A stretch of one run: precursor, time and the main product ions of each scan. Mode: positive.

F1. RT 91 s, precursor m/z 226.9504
strong (>30%): 158.964
medium (5-30%): 96.978 106.027 108.984 121.063 144.078 161.071 176.973 185.124
weak (<5%): 96.991 124.037 154.984 158.831 158.883 158.990 159.971 173.019 187.059 199.134 205.935

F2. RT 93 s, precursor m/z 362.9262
strong (>30%): 110.069 185.079 188.070
medium (5-30%): 95.085 100.021 102.124 116.072 138.063 140.070 146.059 157.084 158.079 169.082 175.033 178.130 183.086 186.876 212.136 217.098 219.032 223.170 237.012 247.045 250.119 251.150 260.141 263.904 284.263 285.137 285.210 298.186 323.234 323.887 333.045 344.292 360.228

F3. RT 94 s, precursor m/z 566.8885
strong (>30%): 130.064 175.086 188.073 248.952 310.140
medium (5-30%): 107.967 117.067 153.066 156.076 183.146 187.106 190.080 205.097 207.100 218.083 222.976 261.126 265.157 269.150 270.189 283.107 295.137 307.113 311.147 316.082 353.268 353.857 374.788 389.070 393.060 420.042 455.108 480.208 516.260 518.752 565.273

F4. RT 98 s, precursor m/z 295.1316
strong (>30%): 132.102 136.061 185.129 231.134
medium (5-30%): 95.083 100.038 103.019 106.031 110.069 112.073 112.110 113.096 115.024 116.068 118.088 120.080 122.071 124.077 129.102 130.066 137.065 140.035 142.121 143.092 145.083 149.021 150.088 155.043 155.116 157.138 168.106 170.119 189.098 203.139 232.134 249.130

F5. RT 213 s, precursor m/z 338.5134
strong (>30%): 110.070
medium (5-30%): 104.051 111.072 115.084 120.079 129.101 130.048 130.084 136.074 143.117 147.075 147.111 226.126 226.156 233.128 244.128 244.164 266.161
weak (<5%): 96.079 101.106 102.053 116.070 121.039 130.104 139.121 171.112 184.108 186.127 195.113 217.131 227.102 231.120 240.126 245.131 245.166 274.153

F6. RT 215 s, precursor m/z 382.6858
strong (>30%): 167.081 196.060 244.165
medium (5-30%): 102.054 110.070 120.079 129.101 147.112 178.050 185.092 195.076 213.086 217.133 226.154 245.128 245.168 259.075 264.136 277.085 341.682 342.184 350.687 363.178 382.685
weak (<5%): 115.037 130.085 139.085 168.084 231.080 260.077 266.123 286.165 318.163 363.680 373.678 374.183

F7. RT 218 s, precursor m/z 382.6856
strong (>30%): 167.082 196.060 244.165
medium (5-30%): 102.053 110.070 120.079 129.101 130.085 147.112 178.049 185.092 195.076 213.086 217.133 226.155 245.128 245.168 259.075 277.084 341.681 342.183 350.688 373.681 382.687
weak (<5%): 101.068 115.038 139.086 168.084 197.063 218.135 231.080 260.077 264.134 342.680 363.178 378.869

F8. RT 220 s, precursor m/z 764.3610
strong (>30%): 244.165 277.088 279.134 764.366
medium (5-30%): 102.053 129.100 130.086 132.104 147.070 165.099 217.131 226.156 244.128 261.192 263.138 314.172 331.158 384.111 390.167 434.265 488.292 489.291 521.203 541.200 549.289 550.220 554.293 562.677 592.820 593.341 600.163 604.169 613.335 682.354 750.798 760.408

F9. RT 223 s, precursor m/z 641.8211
strong (>30%): 314.170 641.824
medium (5-30%): 118.085 177.102 183.144 217.117 235.117 244.129 261.178 269.108 279.138 280.138 315.175 380.170 397.168 414.702 419.721 485.239 485.733 486.233 524.306 533.765 576.299 626.343
weak (<5%): 245.167 266.127 342.180 363.171 379.162 431.122 471.242 637.791 638.363 638.417 639.434 640.310

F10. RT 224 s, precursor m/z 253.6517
strong (>30%): 103.052 105.067 110.071 120.079 124.110 129.069 130.063 132.079
medium (5-30%): 95.095 96.949 103.074 104.083 106.063 107.047 109.099 110.095 114.124 117.069 121.084 129.098 133.094 138.060 140.070 146.097 147.040 147.112 160.950 166.059 166.076 173.089 177.102 191.115 196.116 200.106 225.057 234.082

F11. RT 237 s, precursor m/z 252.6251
strong (>30%): 110.070 120.080 124.111
medium (5-30%): 95.058 95.082 96.079 97.101 98.059 103.053 105.044 108.079 112.084 113.095 116.057 120.054 129.101 130.063 135.057 138.088 138.126 144.099 155.081 156.081 164.082 166.063 185.103 193.005 204.019 212.152 223.088 230.101 234.121 235.115 237.243 238.091 249.117

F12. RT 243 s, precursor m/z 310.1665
strong (>30%): 104.051 120.079 147.111 217.133 244.165 251.120
medium (5-30%): 103.019 115.084 129.101 130.048 130.085 132.080 146.059 147.075 166.087 178.086 181.076 199.115 206.099 212.139 218.136 226.154 244.128 245.128 245.166 250.091 279.115 286.164 296.095 300.171 308.103
weak (<5%): 120.046 164.069 180.084 192.065 252.124

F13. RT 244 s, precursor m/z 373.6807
strong (>30%): 167.081 195.077 244.165
medium (5-30%): 129.101 130.085 139.086 147.111 176.038 178.050 217.133 226.154 245.128 245.167 259.074 264.134 341.681 342.184
weak (<5%): 101.105 110.070 114.053 120.078 136.075 143.116 148.041 148.116 168.085 183.148 196.079 211.144 218.137 227.157 231.080 260.077 286.164 342.685 356.128

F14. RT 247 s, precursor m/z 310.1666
strong (>30%): 104.051 244.165
medium (5-30%): 105.054 106.047 120.079 129.101 130.049 130.085 147.112 199.116 206.101 217.133 226.155 245.127 245.150 245.168 251.121 279.116 296.095
weak (<5%): 101.106 103.020 115.085 116.069 147.075 175.091 181.076 181.096 195.114 201.105 218.137 227.103 227.156 244.130 286.165 300.169 310.167

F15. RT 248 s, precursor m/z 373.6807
strong (>30%): 167.081 195.076 217.133 244.165 259.075 341.682
medium (5-30%): 120.079 129.101 130.085 147.112 176.038 178.049 211.144 226.155 231.079 245.128 245.169 264.133 342.182
weak (<5%): 101.105 110.070 116.070 136.075 139.085 148.041 148.116 168.083 196.080 209.128 218.136 227.139 244.130 260.078 318.165 342.683 369.727

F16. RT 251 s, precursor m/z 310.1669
strong (>30%): 104.051 244.165
medium (5-30%): 120.079 129.101 130.085 147.112 217.133 226.155 245.128 245.152 245.168 251.121 279.115 286.165 300.169
weak (<5%): 101.106 105.054 106.047 116.069 130.049 199.115 201.108 201.122 218.137 227.138 310.167

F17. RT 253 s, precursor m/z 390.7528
strong (>30%): 244.129
medium (5-30%): 129.101 130.048 147.075 169.133 181.134 183.149 197.128 197.164 211.144 227.102 245.132 323.244 331.672 332.174 341.255 381.207 381.708
weak (<5%): 101.069 101.106 110.070 115.085 120.079 155.153 185.164 200.175 213.123 213.160 228.171 281.114 310.212 313.260 324.226 342.257 373.208 382.211

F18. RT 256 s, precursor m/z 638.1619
strong (>30%): 341.181 635.287
medium (5-30%): 101.069 129.100 200.139 244.129 268.166 297.158 314.171 326.712 342.185 368.231 382.228 382.728 392.167 467.302 628.302 634.315 635.335 635.384 636.289 636.377 638.164
weak (<5%): 169.096 217.118 315.176 318.194 420.238 466.269 515.805 564.310 606.586 607.103 625.026 634.356 634.851

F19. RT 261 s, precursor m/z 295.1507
strong (>30%): 110.069 164.093
medium (5-30%): 116.068 120.079 129.101 240.146 255.094
weak (<5%): 95.059 98.057 102.053 104.048 111.072 112.083 115.085 130.061 136.075 141.100 146.059 152.081 153.102 165.094 167.117 180.114 181.094 182.082 195.112 197.105 207.111 213.046 214.056 221.139 223.117 227.065 229.156 244.167 266.162

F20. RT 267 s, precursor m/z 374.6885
strong (>30%): 167.081 185.092 233.095 244.165
medium (5-30%): 102.053 104.051 120.080 129.101 130.084 147.111 168.085 215.085 217.133 218.137 226.155 245.128 245.149 245.168
weak (<5%): 110.068 116.070 122.059 127.085 147.075 155.081 183.148 188.074 195.077 234.099 235.091 243.079 244.127 246.175 261.091 263.136 302.151 340.131

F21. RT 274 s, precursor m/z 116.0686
strong (>30%): 103.052
medium (5-30%): 95.048 102.044 104.050 105.044 108.956 113.108 114.110
weak (<5%): 103.025

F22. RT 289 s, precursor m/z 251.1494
strong (>30%): 95.052 103.052 105.034 106.065 110.069 110.095 113.022 115.085 116.068 120.078 121.100 124.111 129.071 130.064 131.066 132.080 138.055 140.146 141.102 146.058 159.056 159.102 174.127 176.070 196.000 201.095 203.087 209.069 212.110 219.166 227.083 228.115 230.192 236.206 243.087 248.201

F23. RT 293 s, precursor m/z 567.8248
strong (>30%): 169.133 328.223 338.135 437.202
medium (5-30%): 116.069 120.079 129.101 147.075 197.129 213.086 217.118 230.113 244.130 245.128 329.225 409.208 410.212 438.205 439.222 565.304 565.811 567.818
weak (<5%): 136.074 170.135 212.103 217.132 226.116 229.155 241.081 339.139 409.731 453.773 468.242 525.892 550.287 566.316

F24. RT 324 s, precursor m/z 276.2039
strong (>30%): 116.070 120.079 144.080 161.108 266.164
medium (5-30%): 129.101 130.104 145.083 201.045 202.117 212.143 216.113 257.165 259.110 272.120 273.158 274.147 274.190
weak (<5%): 110.069 146.087 162.112 250.151 257.196 267.169 274.117

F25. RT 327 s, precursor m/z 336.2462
strong (>30%): 128.069 170.081 188.092
medium (5-30%): 100.074 110.058 111.042 116.069 129.073 146.081 171.084
weak (<5%): 120.078 129.053 129.101 144.065 152.069 183.150 189.094 211.145 234.139 244.127 270.953 336.247

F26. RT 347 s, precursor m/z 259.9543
strong (>30%): 129.101
medium (5-30%): 95.083 120.079 130.104 188.143 240.171 245.846 251.856 257.197 259.955
weak (<5%): 95.048 101.106 102.090 109.099 139.085 141.101 195.150 205.133 211.205 212.176 222.161 233.165 234.169 246.180 249.847 258.202

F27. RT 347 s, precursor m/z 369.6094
strong (>30%): 116.069 129.100 229.154 363.934 365.942 366.276
medium (5-30%): 120.079 211.150 223.136 230.156 251.152 268.179 305.180 342.177 346.271 346.940 351.939 352.266 353.934 354.257 357.930 358.260 359.937 360.266 364.269 364.936 365.269

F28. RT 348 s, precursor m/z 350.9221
strong (>30%): 116.068 129.101 226.144 339.250 344.254 345.255
medium (5-30%): 120.080 130.102 133.086 147.076 166.085 167.093 195.087 195.111 198.148 211.147 229.157 263.148 267.206 276.203 279.863 303.213 303.702 333.725 346.939 347.270 348.933 349.186 350.924

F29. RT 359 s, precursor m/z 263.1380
strong (>30%): 129.102 139.088 183.093 245.071
medium (5-30%): 99.054 100.049 105.070 107.047 107.078 111.095 113.012 115.053 118.064 128.063 129.067 130.061 131.064 136.075 141.101 144.082 150.055 158.105 159.046 166.097 168.065 169.044 172.111 190.064 194.142 217.071 230.188 231.190 237.168 245.116 254.177 261.138

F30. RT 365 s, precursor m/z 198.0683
strong (>30%): 154.064 181.075 182.083
medium (5-30%): 98.058 115.052 124.111 128.049 129.055 130.064 135.044 140.050 141.057 155.067 156.075 168.071 169.076 170.083 172.022 173.029 179.061 180.067 186.036 198.071
weak (<5%): 107.048 114.045 117.934 122.081 124.966 129.069 146.061 165.056 171.087 173.052 183.054 183.087 187.045

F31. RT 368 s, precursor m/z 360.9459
strong (>30%): 360.946
medium (5-30%): 129.101 354.942 355.275
weak (<5%): 97.099 111.115 121.100 130.104 186.123 257.197 270.864 276.205 276.873 312.731 321.244 335.251 336.254 340.927 341.259 343.925 349.267 349.935 355.941

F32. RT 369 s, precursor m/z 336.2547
strong (>30%): 120.079 132.101 171.149 199.144
medium (5-30%): 98.058 116.069 121.082 126.054 129.100 133.105 167.118 183.132 195.112 197.129 217.134 245.131 270.961 271.212 276.205 279.169 294.182 296.198 314.183 336.252
weak (<5%): 169.133 172.149 184.132 200.147 212.132 246.130 259.844 297.202 315.185 327.665 332.253 334.193

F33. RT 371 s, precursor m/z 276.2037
strong (>30%): 129.101
medium (5-30%): 95.084 97.063 97.100 101.104 139.086 144.080 146.130 157.075 159.094 160.076 177.101 240.169 253.216 257.198 258.199 268.172 269.857 270.862 274.187 276.205

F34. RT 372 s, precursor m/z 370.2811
strong (>30%): 370.281
medium (5-30%): 364.277 364.941
weak (<5%): 116.070 120.079 129.101 130.104 132.101 229.155 257.193 350.262 352.927 355.249 358.935 359.267 365.276

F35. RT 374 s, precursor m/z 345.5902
strong (>30%): 116.069 198.150 226.144 278.215
medium (5-30%): 120.080 129.101 133.084 199.151 227.144 252.937 257.194 270.187 270.962 273.713 277.963 285.877 308.214 313.275 322.235 325.207 326.239 326.904 327.235 332.229 335.902 336.237 339.925 340.258 340.918 341.264

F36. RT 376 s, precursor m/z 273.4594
strong (>30%): 129.101
medium (5-30%): 95.083 97.100 107.083 130.105 205.133 222.159 240.171 252.232 257.197

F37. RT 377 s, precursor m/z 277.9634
strong (>30%): 129.101
medium (5-30%): 95.083 97.099 109.099 130.104 197.103 205.132 223.145 240.171 257.197 273.710 274.189 277.964

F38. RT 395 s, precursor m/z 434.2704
strong (>30%): 120.079 132.101 197.128 295.189 295.690 296.195 395.264
medium (5-30%): 116.070 129.102 134.095 144.080 149.021 162.092 167.117 169.135 184.140 190.086 217.133 229.155 245.128 247.163 263.135 279.167 289.121 297.200 303.169 322.189 342.182 367.269 393.248 394.699 396.268 430.189 432.251
weak (<5%): 281.192 368.721

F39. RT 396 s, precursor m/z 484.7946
strong (>30%): 116.070 132.101 213.160 215.136 229.154 297.188 297.686 345.712 397.241 441.303 473.277
medium (5-30%): 120.079 130.049 133.103 169.134 183.148 200.139 213.090 245.131 270.184 296.195 307.161 311.116 326.207 342.179 346.216 348.170 360.160 362.213 369.241 395.264 458.255 476.292 478.291 481.261 484.802

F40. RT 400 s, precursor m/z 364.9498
strong (>30%): 129.101 360.944 361.280 364.949
medium (5-30%): 116.068 120.081 276.206 354.939 355.275 359.275 361.951
weak (<5%): 212.175 215.109 227.124 232.132 257.197 312.968 340.928 349.271 358.248 359.938 360.271 362.196 362.246 362.917 363.225

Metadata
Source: Xenorhabdus
MS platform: impact
Preparation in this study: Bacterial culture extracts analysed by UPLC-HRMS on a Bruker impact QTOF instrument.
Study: Xenorhabdus Photorhabdus GoetheUni
